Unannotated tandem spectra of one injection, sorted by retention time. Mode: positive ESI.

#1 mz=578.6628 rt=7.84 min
1. 578.6586 100
2. 576.0759 8
3. 541.3229 7
4. 536.8661 8
5. 514.5353 12
6. 448.7854 8
7. 354.0915 9
8. 341.0084 6
9. 268.7763 11
10. 202.8534 6

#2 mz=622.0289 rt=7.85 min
1. 622.0280 100
2. 540.0023 12
3. 478.0119 6
4. 475.9942 8
5. 391.9737 7
6. 263.0694 7
7. 247.9183 6
8. 233.1626 6
9. 229.9206 9
10. 170.9673 9

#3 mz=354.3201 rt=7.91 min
1. 354.3181 100
2. 333.3100 5
3. 332.3093 10
4. 331.3058 50
5. 226.1591 4
6. 131.0904 12
7. 127.0908 5
8. 107.0522 4
9. 101.0459 4
10. 97.0465 4

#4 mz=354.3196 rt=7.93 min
1. 354.3188 100
2. 332.3047 15
3. 331.3041 47
4. 314.2920 5
5. 313.2917 28
6. 147.0843 7
7. 129.0741 7
8. 113.0778 22
9. 99.0641 8
10. 97.0473 9

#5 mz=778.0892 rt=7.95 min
1. 736.0465 51
2. 695.0231 22
3. 693.9846 100
4. 561.9873 24
5. 449.9595 66
6. 412.9658 22
7. 405.0530 28
8. 307.9927 23
9. 266.9664 25
10. 92.9760 19

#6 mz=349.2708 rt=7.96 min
1. 349.2718 100
2. 347.2791 11
3. 313.0526 15
4. 288.8916 5
5. 162.9055 21

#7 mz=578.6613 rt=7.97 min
1. 578.6597 100
2. 576.1034 5
3. 540.8107 7
4. 415.8227 9
5. 404.9130 5
6. 398.7270 5
7. 357.0474 7
8. 326.3826 7
9. 298.3510 10
10. 226.1008 5

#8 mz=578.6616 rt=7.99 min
1. 578.6645 100
2. 529.6754 11
3. 524.7131 8
4. 494.9363 5
5. 413.7324 7
6. 341.2401 6
7. 299.0606 6
8. 254.0694 9
9. 224.8824 8
10. 223.8856 8

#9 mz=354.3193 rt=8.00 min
1. 354.3198 100
2. 332.3143 27
3. 331.3022 82
4. 313.2893 20
5. 295.2798 7
6. 225.2035 9
7. 209.1367 7
8. 155.1125 7
9. 147.0857 9
10. 99.0624 21

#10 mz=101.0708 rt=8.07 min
1. 101.0958 28
2. 101.0733 100

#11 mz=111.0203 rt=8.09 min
1. 111.0937 44
2. 111.0602 31
3. 111.0213 48
4. 110.1282 5
5. 110.0700 100

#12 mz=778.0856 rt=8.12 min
1. 778.0745 70
2. 736.0397 20
3. 695.9547 16
4. 694.9893 29
5. 693.9823 100
6. 578.4424 19
7. 449.9547 26
8. 409.9407 25
9. 378.2067 24
10. 198.8612 22

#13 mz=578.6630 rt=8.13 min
1. 578.6581 100
2. 411.1154 7
3. 404.7517 8
4. 369.7965 6
5. 326.3878 11
6. 306.1385 9
7. 299.2010 5
8. 298.3392 7
9. 227.1260 5
10. 155.1424 6

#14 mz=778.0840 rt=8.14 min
1. 778.0896 29
2. 776.0653 26
3. 736.0550 36
4. 693.9824 100
5. 635.0051 31
6. 612.9761 31
7. 560.7270 26
8. 300.8159 31
9. 280.9253 31
10. 245.9370 31

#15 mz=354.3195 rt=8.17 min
1. 354.3181 100
2. 333.3038 9
3. 332.3073 29
4. 331.3013 80
5. 314.2928 9
6. 313.2909 32
7. 303.2717 5
8. 295.2827 7
9. 211.1823 5
10. 113.0799 7

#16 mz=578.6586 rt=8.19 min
1. 578.6639 100
2. 574.8875 12
3. 408.7951 13
4. 402.9571 13
5. 338.7782 10
6. 295.2826 13
7. 267.0031 11
8. 213.1621 12
9. 167.0549 13
10. 80.9498 12

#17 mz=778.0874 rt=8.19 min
1. 739.0131 30
2. 736.0430 32
3. 693.9880 100
4. 652.4669 21
5. 581.9699 20
6. 545.9485 20
7. 541.9741 21
8. 320.9305 19
9. 256.8229 20
10. 234.0108 19

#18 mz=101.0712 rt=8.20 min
1. 101.0742 100
2. 91.5036 20

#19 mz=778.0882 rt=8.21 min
1. 778.0820 27
2. 736.0297 29
3. 695.9767 11
4. 693.9872 100
5. 666.0432 11
6. 490.7668 15
7. 439.3790 12
8. 413.3701 11
9. 392.7419 14
10. 161.0330 19

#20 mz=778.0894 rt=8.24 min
1. 778.0914 69
2. 775.5259 10
3. 760.9463 14
4. 736.0419 33
5. 693.9872 100
6. 620.4059 11
7. 598.5539 17
8. 449.9457 12
9. 447.2099 10
10. 357.0745 12

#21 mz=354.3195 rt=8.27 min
1. 354.3189 100
2. 336.3092 15
3. 333.3060 5
4. 332.3090 12
5. 331.3016 65
6. 313.2907 29
7. 295.2752 7
8. 113.0770 10
9. 101.0436 10
10. 99.0624 10

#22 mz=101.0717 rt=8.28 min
1. 101.0698 100

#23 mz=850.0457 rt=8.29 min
1. 850.0582 21
2. 808.9949 27
3. 808.0060 100
4. 675.9897 13
5. 451.9541 7
6. 429.9324 6
7. 341.0179 9
8. 319.9272 7
9. 232.9274 10
10. 156.9886 8

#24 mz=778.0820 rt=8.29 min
1. 736.0416 39
2. 717.0197 17
3. 693.9932 100
4. 693.8978 14
5. 567.0132 17
6. 561.9768 20
7. 476.1729 15
8. 423.0787 14
9. 341.9979 13
10. 225.9241 13

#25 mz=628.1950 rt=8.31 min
1. 445.1245 91
2. 373.1077 100
3. 372.0965 67
4. 371.1011 93
5. 356.0745 39
6. 355.0737 60
7. 338.1081 43
8. 299.0759 54
9. 297.0824 47
10. 102.0758 41

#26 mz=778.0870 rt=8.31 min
1. 778.0848 54
2. 736.0389 41
3. 695.0001 32
4. 693.9918 100
5. 521.9684 23
6. 449.9503 26
7. 446.8510 30
8. 439.9998 25
9. 331.2591 22
10. 315.9629 21

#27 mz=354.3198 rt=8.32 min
1. 354.3181 100
2. 336.2962 6
3. 332.3055 24
4. 331.3019 65
5. 313.9024 5
6. 313.2914 18
7. 295.2751 8
8. 253.2897 4
9. 145.0986 4
10. 77.0020 4

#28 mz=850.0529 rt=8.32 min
1. 850.0445 33
2. 809.0012 16
3. 808.0001 100
4. 807.9021 8
5. 675.9799 13
6. 563.9807 7
7. 543.9731 8
8. 254.8176 7
9. 236.9544 9
10. 224.0561 8

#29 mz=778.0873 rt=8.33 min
1. 774.4869 19
2. 736.0289 53
3. 693.9950 100
4. 654.6085 21
5. 513.9768 20
6. 512.7257 25
7. 375.0506 23
8. 369.0779 22
9. 223.0613 22
10. 190.9031 21

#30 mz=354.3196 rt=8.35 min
1. 354.3193 100
2. 352.3174 11
3. 349.3026 11
4. 331.3029 34
5. 313.2903 34
6. 147.0833 12
7. 129.0705 13
8. 118.0770 13
9. 101.0409 11
10. 99.0632 17

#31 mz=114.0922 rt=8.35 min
1. 114.0916 100
2. 114.0711 21

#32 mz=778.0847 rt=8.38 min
1. 778.0754 37
2. 736.0276 11
3. 694.9857 20
4. 693.9989 100
5. 608.0353 13
6. 561.9688 27
7. 394.2947 10
8. 297.0898 11
9. 264.9839 10
10. 147.0525 10

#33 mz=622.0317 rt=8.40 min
1. 622.0272 100
2. 425.1742 9
3. 395.3189 7
4. 394.9391 7
5. 393.2988 21
6. 373.9724 7
7. 331.9459 7
8. 307.2314 7
9. 295.1421 8
10. 252.9755 9

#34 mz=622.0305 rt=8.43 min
1. 622.0284 100
2. 540.0145 13
3. 455.9824 8
4. 414.9681 6
5. 393.2966 41
6. 351.9518 8
7. 338.9518 7
8. 270.2179 6
9. 246.9253 6
10. 212.9195 6

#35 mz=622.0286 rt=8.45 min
1. 622.0298 100
2. 477.9938 9
3. 435.9925 9
4. 393.9792 8
5. 393.2943 12
6. 353.9547 9
7. 309.9416 6
8. 307.9577 6
9. 292.9268 6
10. 158.9707 6

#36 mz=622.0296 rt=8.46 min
1. 622.0309 100
2. 558.0140 9
3. 457.9875 8
4. 393.2971 7
5. 336.9624 11
6. 271.9911 7
7. 269.9500 10
8. 269.0417 7
9. 263.9491 9
10. 229.9199 8

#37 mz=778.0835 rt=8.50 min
1. 737.0883 11
2. 736.0358 13
3. 693.9988 100
4. 621.7343 15
5. 561.9667 12
6. 469.9671 17
7. 450.9432 12
8. 401.9525 18
9. 344.7807 12
10. 265.0166 17

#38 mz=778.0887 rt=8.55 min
1. 778.0890 48
2. 737.0331 24
3. 736.0373 58
4. 693.9905 100
5. 677.9616 14
6. 588.5709 12
7. 561.9736 35
8. 467.0988 15
9. 429.9545 25
10. 371.0984 15

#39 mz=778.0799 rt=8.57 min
1. 778.0895 66
2. 736.0400 21
3. 694.9824 12
4. 693.9951 100
5. 450.4933 13
6. 432.9292 17
7. 431.9492 12
8. 430.9048 14
9. 211.1129 15
10. 115.0806 17

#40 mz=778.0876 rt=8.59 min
1. 778.0941 24
2. 737.0574 14
3. 736.0460 38
4. 694.9781 12
5. 693.9938 100
6. 636.1495 12
7. 491.9318 16
8. 396.3985 13
9. 324.2610 13
10. 188.9137 17

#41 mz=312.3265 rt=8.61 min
1. 312.3302 100
2. 310.3256 19
3. 310.3060 34
4. 301.1962 21
5. 293.2070 11
6. 228.1172 14
7. 203.1794 17
8. 123.1206 22
9. 112.1087 5
10. 99.1186 20

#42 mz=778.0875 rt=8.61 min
1. 778.0789 37
2. 736.0478 31
3. 695.0026 25
4. 693.9774 100
5. 561.9673 36
6. 470.9751 35
7. 432.0895 26
8. 429.9462 28
9. 235.9751 30
10. 228.1164 25

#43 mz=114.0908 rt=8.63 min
1. 114.0890 100
2. 114.0569 33
3. 113.2687 7

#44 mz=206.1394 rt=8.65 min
1. 206.1383 100
2. 186.1137 14

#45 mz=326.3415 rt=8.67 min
1. 326.3396 100
2. 287.7447 2
3. 279.9070 8
4. 257.9139 7
5. 243.8800 7
6. 239.8792 5
7. 215.8721 5
8. 135.0629 5

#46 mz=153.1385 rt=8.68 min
1. 153.1405 100
2. 153.1024 20
3. 153.0640 17
4. 152.1082 21
5. 152.0790 15

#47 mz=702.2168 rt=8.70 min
1. 445.1241 47
2. 429.0908 27
3. 371.1008 100
4. 356.0687 34
5. 355.0692 53
6. 299.0630 26
7. 297.0819 28
8. 281.0527 30
9. 266.9967 25
10. 223.0643 30

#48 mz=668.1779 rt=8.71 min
1. 441.2994 12
2. 431.0868 13
3. 430.0907 36
4. 429.0891 100
5. 361.0335 10
6. 359.0285 18
7. 356.0727 21
8. 341.0188 48
9. 281.0511 10
10. 225.0406 10

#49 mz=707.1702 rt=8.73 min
1. 707.1713 100
2. 579.9751 11
3. 373.0976 16
4. 372.1046 10
5. 359.0235 8
6. 357.0630 11
7. 298.0906 8
8. 295.9397 11
9. 224.0700 9
10. 223.0601 12

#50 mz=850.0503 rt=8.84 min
1. 850.0450 31
2. 809.0088 13
3. 808.0020 100
4. 675.9687 9
5. 474.1373 9
6. 441.3104 7
7. 431.9500 15
8. 355.0742 8
9. 299.0642 8
10. 286.9524 8

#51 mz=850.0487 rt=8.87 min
1. 850.0576 41
2. 808.0111 100
3. 789.5435 10
4. 675.9964 11
5. 656.0041 11
6. 563.9659 9
7. 543.9814 9
8. 347.9876 10
9. 227.9162 9
10. 185.9552 9

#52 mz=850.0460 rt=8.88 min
1. 850.0492 49
2. 808.9905 9
3. 808.0084 100
4. 655.9705 17
5. 522.4630 7
6. 503.9690 10
7. 471.9621 9
8. 451.9652 9
9. 371.0999 7
10. 333.0555 8

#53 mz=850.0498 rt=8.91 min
1. 850.0485 12
2. 809.9827 7
3. 809.0165 14
4. 808.0025 100
5. 560.5173 6
6. 559.5071 9
7. 441.2969 18
8. 299.9286 6
9. 275.0768 7
10. 162.1030 7

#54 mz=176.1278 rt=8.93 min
1. 176.1298 100
2. 135.9278 39
3. 133.9354 42
4. 117.1101 34

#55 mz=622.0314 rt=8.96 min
1. 622.0253 100
2. 564.6105 6
3. 559.5042 9
4. 558.0374 8
5. 540.0053 14
6. 529.2980 6
7. 475.9970 5
8. 455.1994 5
9. 406.0505 8
10. 290.9282 7

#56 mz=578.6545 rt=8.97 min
1. 578.6599 100
2. 539.7343 7
3. 535.7538 7
4. 486.3304 9
5. 352.8856 8
6. 343.7475 7
7. 283.2848 7
8. 247.2068 8
9. 239.9707 7
10. 80.9483 7

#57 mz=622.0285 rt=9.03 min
1. 622.0277 100
2. 477.0003 7
3. 455.9921 10
4. 413.9744 8
5. 393.9670 12
6. 289.9442 7
7. 269.9313 7
8. 258.9716 7
9. 227.9303 8
10. 183.9557 9

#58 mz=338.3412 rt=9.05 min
1. 322.3243 73
2. 321.3102 83
3. 265.2548 62
4. 263.0923 78
5. 242.8466 88
6. 197.0330 66
7. 170.0780 87
8. 142.1204 58
9. 114.0978 100
10. 97.0573 55

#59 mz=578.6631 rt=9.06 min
1. 578.6578 100
2. 342.8296 7
3. 327.8024 7
4. 304.9726 6
5. 299.3527 8
6. 298.3471 12
7. 296.2517 7
8. 293.2886 8
9. 98.9832 9
10. 82.9377 7

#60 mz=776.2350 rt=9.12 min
1. 445.1164 32
2. 429.0896 24
3. 372.1019 30
4. 371.1021 100
5. 355.0692 49
6. 341.0175 20
7. 299.0623 19
8. 281.0516 21
9. 267.0005 29
10. 223.0621 27

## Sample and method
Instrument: maXis
This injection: run type: blank
Data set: skin swabs
